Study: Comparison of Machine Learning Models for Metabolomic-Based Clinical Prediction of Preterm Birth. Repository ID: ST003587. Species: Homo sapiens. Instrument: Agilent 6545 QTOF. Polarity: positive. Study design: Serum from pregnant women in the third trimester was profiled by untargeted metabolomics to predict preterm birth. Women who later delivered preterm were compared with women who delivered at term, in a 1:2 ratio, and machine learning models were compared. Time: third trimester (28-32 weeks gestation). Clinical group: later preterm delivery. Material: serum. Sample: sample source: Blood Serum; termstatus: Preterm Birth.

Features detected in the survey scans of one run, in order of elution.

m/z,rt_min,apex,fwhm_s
145.954,12.64,2.1e3,22
126.967,12.64,1.2e3,19
284.910,12.64,9.4e2,20
243.883,12.66,1.5e3,10
101.964,12.66,9.6e2,17
487.338,12.74,1.5e3,3
479.275,12.74,7.9e2,3
363.181,12.75,5.0e3,3
502.351,12.75,1.1e3,4
561.410,12.76,2.8e3,6
574.408,12.76,1.0e3,3
409.328,12.76,9.8e2,3
535.323,12.78,2.2e3,4
558.397,12.79,1.5e3,3
552.633,12.85,9.8e2,12
502.387,12.85,2.4e3,3
479.311,12.85,8.5e2,4
469.387,12.91,5.2e3,4
514.445,12.91,3.3e3,3
521.418,12.91,3.0e3,6
584.486,12.95,1.8e3,5
582.205,12.95,9.9e2,2
559.129,12.96,8.8e2,3
539.428,12.96,8.4e2,7
605.375,12.97,2.0e3,3
535.333,12.97,1.3e3,6
513.351,12.98,6.2e3,3
519.306,12.98,2.5e3,3
541.384,12.98,2.4e3,5
437.192,12.98,1.7e3,7
542.385,12.98,1.6e3,4
613.367,12.98,1.4e3,6
591.385,12.98,5.9e3,5
537.411,12.98,3.7e3,3
559.394,12.98,2.3e3,4
543.398,12.98,1.6e3,4
107.967,12.98,1.1e3,98
633.468,12.98,8.4e2,5
489.353,12.99,4.2e3,4
537.350,12.99,1.2e3,5
90.976,12.99,2.7e3,5
493.324,12.99,1.9e3,4
140.068,12.99,1.9e3,7
511.335,12.99,1.5e3,4
607.390,13.00,6.4e3,3
226.951,13.00,5.5e3,6
515.368,13.00,3.3e3,4
586.502,13.00,1.9e3,4
675.377,13.00,9.4e2,4
535.395,13.00,8.2e2,6
539.367,13.01,1.1e3,5
613.441,13.01,8.5e2,6
158.964,13.02,2.5e3,8
243.941,13.03,1.5e3,93
517.384,13.03,9.2e2,6
395.219,13.04,5.6e3,8
406.328,13.07,3.4e3,8
469.387,13.08,8.5e2,6
139.988,13.08,9.1e2,4
184.985,13.09,4.8e3,4
143.959,13.09,2.8e3,4
98.961,13.09,2.4e3,4
186.980,13.09,1.7e3,4
514.445,13.09,1.4e3,5
145.954,13.09,1.2e3,4
99.968,13.09,1.2e3,4
140.995,13.09,1.1e3,4
407.330,13.11,8.9e2,8
535.333,13.13,1.4e3,3
513.351,13.13,5.9e3,3
617.473,13.13,2.8e3,4
615.457,13.13,2.7e3,4
489.353,13.13,2.2e3,4
639.455,13.13,1.2e3,4
543.399,13.13,8.2e2,5
557.377,13.14,1.6e3,3
90.976,13.14,1.5e3,5
541.383,13.14,1.0e3,4
637.439,13.14,9.2e2,3
493.324,13.14,8.7e2,3
535.395,13.14,4.1e3,3
589.442,13.14,2.7e3,3
611.424,13.14,1.1e3,4
517.384,13.15,1.3e3,9
463.374,13.15,1.2e3,3
607.390,13.15,3.9e3,3
140.067,13.15,2.0e3,6
558.471,13.16,1.0e3,4
281.247,13.17,9.1e2,3
339.181,13.17,2.1e3,8
382.203,13.18,2.1e3,8
407.168,13.18,9.7e2,8
365.134,13.80,1.4e3,89
460.267,14.11,1.4e3,15
382.223,14.11,1.0e3,4
617.474,14.12,4.9e3,4
542.476,14.12,1.7e3,3
640.549,14.12,1.2e3,3
519.400,14.13,4.0e3,3
341.197,14.13,9.3e2,5
